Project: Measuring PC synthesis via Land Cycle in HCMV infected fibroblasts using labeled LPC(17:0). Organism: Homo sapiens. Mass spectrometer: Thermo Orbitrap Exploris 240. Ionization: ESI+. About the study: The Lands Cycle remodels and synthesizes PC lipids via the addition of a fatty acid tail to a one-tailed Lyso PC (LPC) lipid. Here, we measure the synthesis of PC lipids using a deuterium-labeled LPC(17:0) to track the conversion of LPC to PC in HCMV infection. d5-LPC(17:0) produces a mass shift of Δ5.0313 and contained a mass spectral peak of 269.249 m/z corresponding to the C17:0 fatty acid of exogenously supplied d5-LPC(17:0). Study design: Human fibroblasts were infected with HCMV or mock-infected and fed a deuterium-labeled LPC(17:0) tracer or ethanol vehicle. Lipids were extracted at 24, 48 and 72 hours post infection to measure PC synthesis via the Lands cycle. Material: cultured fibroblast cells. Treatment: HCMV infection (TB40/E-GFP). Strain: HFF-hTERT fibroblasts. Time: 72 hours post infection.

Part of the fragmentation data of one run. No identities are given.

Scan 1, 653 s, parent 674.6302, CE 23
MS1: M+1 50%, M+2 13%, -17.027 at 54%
{202.066, 100},{89.060, 90},{660.603, 63},{641.359, 56},{545.104, 51}
{263.782, 51},{90.995, 50},{469.708, 49},{348.111, 48},{143.859, 44}

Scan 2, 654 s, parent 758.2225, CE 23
{503.107, 100},{299.061, 89},{429.089, 71},{355.069, 44},{281.050, 41}
{758.222, 38},{715.628, 34},{184.073, 32},{415.036, 28},{359.029, 19}

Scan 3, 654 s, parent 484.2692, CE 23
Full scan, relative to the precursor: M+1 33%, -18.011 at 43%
{484.275, 100},{209.117, 27},{467.357, 21},{399.180, 20},{133.086, 14}
{89.060, 14},{107.967, 12},{70.973, 10},{177.111, 10},{125.131, 10}

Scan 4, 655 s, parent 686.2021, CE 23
{643.587, 100},{431.087, 73},{644.589, 51},{429.090, 34},{430.089, 33}
{357.068, 25},{625.577, 23},{355.070, 20},{391.306, 18},{359.028, 17}

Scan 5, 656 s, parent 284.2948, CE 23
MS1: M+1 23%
{284.295, 100}

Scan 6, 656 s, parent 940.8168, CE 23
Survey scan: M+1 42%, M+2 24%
{751.644, 100},{779.675, 65},{723.613, 57},{695.581, 39},{453.393, 36}
{481.425, 33},{509.456, 33},{425.363, 30},{397.331, 25},{667.550, 21}

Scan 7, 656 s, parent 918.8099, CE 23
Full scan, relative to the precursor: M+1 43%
{640.565, 100},{620.533, 77},{621.535, 74},{605.543, 41},{619.529, 28}
{202.089, 19},{618.519, 18},{604.539, 15},{606.550, 15},{603.536, 14}

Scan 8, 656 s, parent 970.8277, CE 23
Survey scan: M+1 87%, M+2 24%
{509.456, 100},{397.332, 92},{453.393, 78},{425.362, 77},{481.425, 72}
{537.487, 44},{369.300, 27},{273.205, 16},{102.127, 13},{539.466, 10}

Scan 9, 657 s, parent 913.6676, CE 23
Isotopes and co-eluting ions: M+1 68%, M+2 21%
{913.675, 100},{577.361, 24},{677.484, 18},{661.453, 14},{663.467, 14}
{845.667, 10},{409.171, 8},{778.561, 7},{600.508, 7},{583.508, 6}

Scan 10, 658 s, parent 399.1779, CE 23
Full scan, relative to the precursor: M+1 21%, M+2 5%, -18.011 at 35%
{399.178, 100},{134.118, 2},{381.355, 1},{116.107, 1},{380.352, 1}

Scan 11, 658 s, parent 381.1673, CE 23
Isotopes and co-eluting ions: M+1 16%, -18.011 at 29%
{381.167, 100},{202.066, 2},{126.870, 1},{315.234, 1},{195.792, 1}
{229.934, 1},{218.132, 1},{234.180, 1},{59.024, 1}

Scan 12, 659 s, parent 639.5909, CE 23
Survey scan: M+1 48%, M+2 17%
{405.321, 100},{639.592, 89},{387.308, 11},{167.019, 8},{403.305, 6}
{405.287, 5},{169.034, 5},{185.029, 4}

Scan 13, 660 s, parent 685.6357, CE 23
{430.090, 100},{643.587, 91},{429.089, 81},{431.087, 61},{356.070, 49}
{355.070, 48},{360.029, 31},{359.028, 31},{391.306, 29},{143.016, 20}

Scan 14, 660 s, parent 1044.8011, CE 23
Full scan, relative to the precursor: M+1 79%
{1026.750, 100},{110.121, 51},{226.834, 47},{128.084, 47},{226.953, 44}

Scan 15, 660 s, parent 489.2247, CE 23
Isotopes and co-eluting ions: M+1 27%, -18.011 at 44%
{489.225, 100},{433.250, 4},{377.188, 3},{300.288, 2},{330.213, 2}
{354.964, 1},{201.938, 1},{362.001, 1},{257.182, 1},{228.793, 1}

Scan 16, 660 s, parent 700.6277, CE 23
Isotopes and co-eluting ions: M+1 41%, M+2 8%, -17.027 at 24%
{644.589, 100},{658.605, 70},{143.016, 66},{686.637, 31},{640.597, 22}
{413.308, 20},{626.579, 19},{392.309, 13},{391.305, 11},{115.021, 11}

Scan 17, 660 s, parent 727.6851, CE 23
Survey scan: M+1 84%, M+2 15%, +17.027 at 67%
{643.587, 100},{685.634, 28},{625.576, 16},{391.306, 11},{102.128, 10}
{667.620, 6}

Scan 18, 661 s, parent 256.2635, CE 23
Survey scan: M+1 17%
{256.263, 100},{256.186, 1}

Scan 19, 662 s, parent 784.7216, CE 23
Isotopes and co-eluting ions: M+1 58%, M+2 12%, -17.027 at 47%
{102.128, 100},{184.073, 5},{202.089, 5}

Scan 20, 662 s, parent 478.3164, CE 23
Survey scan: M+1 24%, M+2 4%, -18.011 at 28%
{247.223, 100},{363.174, 89},{141.874, 88},{120.890, 87}

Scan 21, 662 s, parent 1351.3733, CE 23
{355.070, 100},{429.089, 63},{299.062, 60},{221.084, 56},{239.095, 49}
{356.071, 40},{225.043, 34},{359.028, 33},{430.089, 30},{295.103, 25}

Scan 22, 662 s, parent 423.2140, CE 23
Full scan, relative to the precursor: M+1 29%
{423.214, 100},{89.060, 3},{133.086, 2},{275.735, 2},{72.904, 2}
{85.926, 2},{112.124, 2},{80.950, 2},{267.887, 2}

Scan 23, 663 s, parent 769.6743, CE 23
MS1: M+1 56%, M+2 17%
{769.673, 100},{229.001, 3},{435.276, 2},{449.294, 1},{281.105, 1}
{213.007, 1},{197.012, 1},{267.091, 1},{524.474, 1},{608.569, 1}

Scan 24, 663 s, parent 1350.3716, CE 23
{355.070, 100},{429.089, 61},{299.062, 46},{221.084, 41},{239.095, 36}
{359.028, 30},{415.037, 24},{281.051, 22},{225.043, 21},{295.104, 18}

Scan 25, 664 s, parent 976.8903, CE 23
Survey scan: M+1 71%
{102.128, 100}

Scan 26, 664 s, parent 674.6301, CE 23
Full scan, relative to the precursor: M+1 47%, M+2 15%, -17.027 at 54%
{660.607, 100},{89.060, 63},{202.066, 56},{344.421, 48},{79.872, 47}
{215.052, 46},{235.063, 45},{579.917, 44},{133.086, 43},{444.344, 41}

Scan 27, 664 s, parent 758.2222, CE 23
{503.107, 100},{299.061, 98},{429.088, 87},{758.221, 45},{715.625, 39}
{281.051, 38},{355.070, 36},{415.037, 35},{184.073, 25},{716.630, 23}

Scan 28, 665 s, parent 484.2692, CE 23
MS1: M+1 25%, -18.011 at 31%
{484.274, 100},{209.117, 21},{467.358, 20},{399.178, 19},{107.967, 11}
{89.060, 11},{133.086, 10},{177.113, 9},{109.014, 9},{306.937, 9}

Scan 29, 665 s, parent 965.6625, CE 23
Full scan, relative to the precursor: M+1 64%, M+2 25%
{965.663, 100},{102.128, 3},{643.469, 1},{178.907, 1},{211.907, 1}
{155.076, 1}

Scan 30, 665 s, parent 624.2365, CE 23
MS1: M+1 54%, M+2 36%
{369.122, 100},{239.095, 85},{221.084, 75},{603.038, 48},{111.983, 48}
{392.466, 46},{511.948, 46},{283.137, 44}

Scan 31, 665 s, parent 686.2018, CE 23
{643.586, 100},{431.087, 90},{429.089, 54},{644.590, 54},{430.089, 44}
{357.068, 36},{359.028, 32},{355.071, 29},{356.070, 23},{391.305, 23}

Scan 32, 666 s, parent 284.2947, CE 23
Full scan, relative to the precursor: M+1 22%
{284.295, 100}

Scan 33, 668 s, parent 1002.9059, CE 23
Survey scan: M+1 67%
{317.277, 100},{677.336, 96},{196.250, 75},{514.237, 74},{699.452, 72}
{111.889, 70}

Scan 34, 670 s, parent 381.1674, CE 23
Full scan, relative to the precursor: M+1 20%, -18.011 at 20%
{381.167, 100},{337.287, 1},{250.954, 1},{176.844, 1},{187.945, 1}
{367.316, 1},{234.795, 1},{256.019, 1},{226.875, 1}

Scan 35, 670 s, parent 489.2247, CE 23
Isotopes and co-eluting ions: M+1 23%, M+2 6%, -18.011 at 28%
{489.225, 100},{433.250, 3},{438.699, 2},{247.136, 2},{56.987, 2}
{59.067, 2},{291.115, 2},{79.097, 2}

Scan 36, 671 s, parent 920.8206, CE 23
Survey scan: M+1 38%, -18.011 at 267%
{620.534, 100},{605.546, 52},{622.547, 50},{621.542, 40},{606.549, 33}
{488.135, 28},{772.951, 28},{182.147, 27},{895.000, 26},{136.109, 25}

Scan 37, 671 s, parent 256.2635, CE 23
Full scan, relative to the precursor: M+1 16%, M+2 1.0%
{256.263, 100},{256.186, 1}

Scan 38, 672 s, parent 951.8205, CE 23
{102.128, 100},{507.441, 39},{515.878, 19},{794.326, 19},{769.613, 18}
{420.370, 18},{536.938, 17}

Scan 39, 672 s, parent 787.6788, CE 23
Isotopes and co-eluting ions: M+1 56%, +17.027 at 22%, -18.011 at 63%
{787.678, 100},{184.073, 1}

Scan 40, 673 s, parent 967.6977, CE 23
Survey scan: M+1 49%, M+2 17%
{899.709, 100},{900.713, 7}

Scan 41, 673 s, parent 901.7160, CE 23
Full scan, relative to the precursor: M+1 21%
{102.128, 100},{901.716, 39},{621.474, 14},{622.481, 11},{620.471, 9}
{624.494, 9},{623.490, 8},{603.534, 8},{599.495, 5}

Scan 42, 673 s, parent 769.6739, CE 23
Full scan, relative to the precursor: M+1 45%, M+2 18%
{769.674, 100},{524.475, 13},{496.444, 10},{523.472, 7},{495.441, 6}
{510.460, 5},{229.002, 3},{552.507, 2},{509.458, 2},{435.277, 2}

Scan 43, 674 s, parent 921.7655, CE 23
{644.589, 100},{597.487, 96},{643.584, 94},{642.576, 69},{641.569, 63}
{599.504, 46},{788.684, 42},{507.441, 35},{535.474, 34},{369.302, 28}

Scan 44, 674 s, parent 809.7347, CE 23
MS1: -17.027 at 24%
{102.128, 100},{551.504, 78},{537.487, 54},{184.074, 51},{509.457, 43}
{510.457, 42},{463.249, 40},{567.781, 36},{207.999, 35},{140.852, 33}

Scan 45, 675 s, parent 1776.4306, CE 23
{899.709, 100},{900.711, 11},{202.066, 6},{381.860, 5},{663.619, 4}
{1695.949, 4},{323.723, 4},{174.448, 4}

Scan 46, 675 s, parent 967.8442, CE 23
{899.709, 100},{900.711, 19},{102.128, 14}

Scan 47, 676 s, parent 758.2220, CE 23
{299.062, 100},{429.089, 56},{503.108, 51},{415.037, 39},{281.051, 37}
{355.070, 37},{359.029, 34},{715.632, 24},{184.073, 19},{221.085, 19}

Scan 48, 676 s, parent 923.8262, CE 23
{643.585, 100},{641.569, 52},{642.581, 42},{640.565, 24},{787.681, 4}

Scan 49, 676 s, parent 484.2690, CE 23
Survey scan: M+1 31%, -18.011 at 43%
{484.275, 100},{399.178, 33},{209.117, 24},{467.358, 22},{107.967, 22}
{89.060, 19},{279.802, 13},{131.952, 10},{98.128, 10}

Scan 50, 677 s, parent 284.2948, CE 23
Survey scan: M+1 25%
{284.295, 100}

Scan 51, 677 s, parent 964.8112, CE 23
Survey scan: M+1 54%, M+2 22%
{102.128, 100}

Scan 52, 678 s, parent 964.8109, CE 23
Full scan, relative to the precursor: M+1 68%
{102.128, 100},{103.131, 8}

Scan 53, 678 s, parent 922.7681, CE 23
{642.581, 100},{640.565, 71},{644.596, 6}

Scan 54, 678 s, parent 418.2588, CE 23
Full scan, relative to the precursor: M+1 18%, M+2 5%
{418.254, 100},{130.117, 79},{284.330, 76},{359.784, 74},{185.152, 73}

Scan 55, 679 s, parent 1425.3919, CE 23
{355.070, 100},{221.084, 63},{429.088, 60},{299.062, 56},{359.029, 37}
{239.095, 36},{356.071, 34},{225.043, 34},{415.036, 27},{430.088, 26}

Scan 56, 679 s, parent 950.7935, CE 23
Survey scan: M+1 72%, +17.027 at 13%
{507.441, 100},{950.787, 89},{369.300, 62},{102.128, 28},{151.809, 27}
{672.573, 24},{611.202, 22}

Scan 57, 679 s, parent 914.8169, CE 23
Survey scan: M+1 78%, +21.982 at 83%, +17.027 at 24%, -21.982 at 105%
{664.468, 100},{577.358, 94},{830.640, 80},{491.374, 71},{102.128, 70}
{221.745, 62},{898.743, 62},{426.437, 59},{184.074, 57},{510.297, 57}

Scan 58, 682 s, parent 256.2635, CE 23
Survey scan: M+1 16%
{256.263, 100},{256.186, 1}

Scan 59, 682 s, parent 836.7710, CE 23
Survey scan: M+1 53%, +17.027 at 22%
{819.736, 100},{651.531, 82},{132.886, 68},{670.348, 51},{733.542, 45}

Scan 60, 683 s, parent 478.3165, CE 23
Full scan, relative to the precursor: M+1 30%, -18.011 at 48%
{75.093, 100},{88.929, 99},{365.227, 95},{69.099, 81},{86.959, 77}
{64.077, 71},{274.324, 70},{62.924, 70}

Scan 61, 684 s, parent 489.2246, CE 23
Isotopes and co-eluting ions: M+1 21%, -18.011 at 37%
{489.225, 100},{377.188, 3},{433.251, 2},{171.134, 2},{62.007, 1}
{329.214, 1},{70.877, 1}

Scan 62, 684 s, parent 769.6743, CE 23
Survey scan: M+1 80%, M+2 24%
{769.673, 100},{229.001, 3},{435.277, 2},{449.293, 2},{281.106, 1}
{213.006, 1},{267.089, 1},{297.100, 1},{283.085, 1},{519.370, 1}

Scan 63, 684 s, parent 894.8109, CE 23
{597.487, 100},{599.503, 67},{579.534, 34},{575.503, 16},{877.725, 15}
{621.545, 13},{593.512, 12},{595.471, 12},{102.128, 11},{603.535, 11}

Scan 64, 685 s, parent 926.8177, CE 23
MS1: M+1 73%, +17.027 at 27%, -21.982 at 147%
{184.074, 100},{202.089, 87},{102.128, 61},{587.843, 55},{900.598, 54}
{553.164, 53},{135.875, 51},{339.007, 48},{800.560, 46}

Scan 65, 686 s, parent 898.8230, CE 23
{601.510, 100},{600.506, 95},{616.565, 73},{618.581, 48},{599.502, 31}
{642.581, 31},{644.597, 18},{881.750, 10},{602.520, 6},{603.524, 6}

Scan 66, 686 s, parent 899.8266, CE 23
{617.569, 100},{601.510, 81},{602.513, 72},{619.584, 66},{643.585, 50}
{616.566, 47},{618.581, 39},{600.506, 38},{645.602, 21},{642.582, 17}

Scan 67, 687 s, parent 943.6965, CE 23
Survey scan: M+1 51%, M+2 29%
{875.710, 100},{876.709, 7},{102.128, 5}

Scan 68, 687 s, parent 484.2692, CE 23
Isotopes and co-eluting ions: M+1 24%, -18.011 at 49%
{484.275, 100},{209.117, 26},{399.177, 23},{89.060, 21},{467.358, 18}
{327.202, 15},{133.086, 11},{52.905, 11},{100.857, 10},{71.100, 10}

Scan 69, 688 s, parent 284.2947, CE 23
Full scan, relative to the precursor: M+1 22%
{284.295, 100}

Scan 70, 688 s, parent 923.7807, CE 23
{923.774, 100},{622.547, 78},{607.560, 61},{671.861, 58},{202.096, 58}
{655.050, 56},{267.191, 55},{401.064, 54},{727.852, 54},{101.878, 52}

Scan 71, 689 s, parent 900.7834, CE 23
{602.513, 100},{601.510, 83},{603.516, 64},{621.485, 50},{600.506, 32}
{599.502, 20},{883.756, 13},{618.574, 9},{617.570, 7},{643.586, 7}

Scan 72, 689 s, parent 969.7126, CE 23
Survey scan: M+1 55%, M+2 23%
{901.725, 100},{902.729, 6}

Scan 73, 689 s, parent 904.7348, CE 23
{904.735, 100},{102.128, 82}

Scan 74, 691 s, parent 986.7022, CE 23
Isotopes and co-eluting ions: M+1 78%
{901.725, 100},{902.726, 6}

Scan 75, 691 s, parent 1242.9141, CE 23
{902.723, 100},{226.953, 90},{1151.584, 74},{608.687, 74},{1153.748, 73}
{139.999, 69},{470.907, 66},{211.111, 65},{334.914, 62}

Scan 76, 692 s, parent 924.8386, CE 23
{642.581, 100},{644.597, 61},{380.352, 6}

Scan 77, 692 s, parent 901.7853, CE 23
{621.485, 100},{599.503, 24},{619.469, 13}

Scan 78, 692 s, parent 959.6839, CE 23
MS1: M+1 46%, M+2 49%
{901.725, 100},{902.729, 8}

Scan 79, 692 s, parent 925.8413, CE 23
{643.585, 100},{645.600, 67},{642.581, 52},{644.597, 32},{380.353, 6}

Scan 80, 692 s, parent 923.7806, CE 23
{644.589, 100},{643.584, 99},{645.600, 58},{646.604, 57},{642.582, 27}
{599.502, 15},{381.356, 5},{597.487, 4}

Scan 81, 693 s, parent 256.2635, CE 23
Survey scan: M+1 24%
{256.263, 100},{256.186, 1}

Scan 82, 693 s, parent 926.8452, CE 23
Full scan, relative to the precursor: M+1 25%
{644.589, 100},{643.584, 88},{646.603, 48},{645.600, 47},{642.581, 23}
{599.504, 10},{380.351, 5}

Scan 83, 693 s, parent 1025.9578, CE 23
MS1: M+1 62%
{643.585, 100},{642.581, 58},{645.601, 57},{644.596, 35},{901.726, 8}

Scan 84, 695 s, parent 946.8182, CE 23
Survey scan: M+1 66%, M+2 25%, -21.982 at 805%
{946.819, 100},{642.581, 44},{644.596, 23}

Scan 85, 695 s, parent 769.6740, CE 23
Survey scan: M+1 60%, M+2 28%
{769.674, 100},{229.002, 3},{449.294, 2},{435.278, 2},{281.105, 1}
{197.012, 1},{213.007, 1},{267.090, 1},{297.100, 1},{451.274, 1}

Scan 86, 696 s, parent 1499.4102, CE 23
{355.070, 100},{221.084, 77},{299.062, 69},{429.090, 55},{239.094, 44}
{225.043, 37},{359.029, 35},{415.036, 33},{295.103, 30},{430.089, 25}

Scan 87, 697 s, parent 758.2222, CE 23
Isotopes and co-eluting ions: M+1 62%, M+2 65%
{299.062, 100},{429.089, 69},{503.109, 65},{415.037, 56},{355.070, 49}
{359.029, 42},{281.051, 41},{184.073, 29},{239.095, 28},{715.625, 26}

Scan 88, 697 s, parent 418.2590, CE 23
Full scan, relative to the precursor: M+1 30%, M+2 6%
{56.725, 100},{50.771, 99},{348.472, 92},{267.819, 91},{192.714, 88}
{62.578, 82},{127.070, 80},{70.652, 76},{57.816, 73}

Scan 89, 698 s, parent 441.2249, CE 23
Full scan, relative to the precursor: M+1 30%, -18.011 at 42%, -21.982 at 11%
{441.224, 100},{358.052, 1},{155.131, 1},{51.904, 1}

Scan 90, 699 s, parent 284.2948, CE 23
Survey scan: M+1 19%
{284.295, 100}

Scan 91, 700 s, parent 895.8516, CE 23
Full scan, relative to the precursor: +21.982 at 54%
{102.128, 100},{599.503, 49},{601.519, 13},{597.487, 13},{103.131, 11}
{598.491, 6},{600.506, 5}

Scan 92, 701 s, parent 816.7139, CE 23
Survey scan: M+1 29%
{816.713, 100},{184.074, 1}

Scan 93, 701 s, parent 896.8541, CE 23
{599.503, 100},{601.519, 23},{102.128, 23},{597.488, 22},{575.503, 10}
{600.506, 9},{879.744, 8},{261.221, 5},{263.237, 4},{103.131, 4}

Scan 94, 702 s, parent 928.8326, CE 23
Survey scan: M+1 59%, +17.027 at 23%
{184.073, 100},{436.484, 93},{100.112, 91},{454.467, 91},{279.971, 89}
{327.869, 87},{234.894, 85},{510.852, 84},{394.941, 84},{132.846, 80}

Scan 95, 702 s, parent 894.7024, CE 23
{102.128, 100},{894.704, 21},{597.487, 6},{599.503, 5}

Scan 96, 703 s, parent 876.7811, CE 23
{578.513, 100},{577.510, 78},{597.485, 67},{602.513, 62},{579.516, 54}
{621.485, 42},{603.516, 41},{601.510, 40},{576.507, 33},{575.502, 28}

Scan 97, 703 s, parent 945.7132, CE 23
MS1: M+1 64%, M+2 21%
{877.725, 100},{878.728, 7}

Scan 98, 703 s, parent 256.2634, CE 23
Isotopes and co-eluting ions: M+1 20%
{256.263, 100},{256.186, 1}

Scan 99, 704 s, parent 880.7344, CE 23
{880.735, 100},{102.128, 80}

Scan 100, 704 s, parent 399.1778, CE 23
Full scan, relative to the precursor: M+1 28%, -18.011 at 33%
{399.178, 100},{134.117, 3},{381.355, 2},{380.351, 2},{116.107, 1}
{296.681, 1},{220.227, 1},{109.884, 1},{70.905, 1},{250.834, 1}
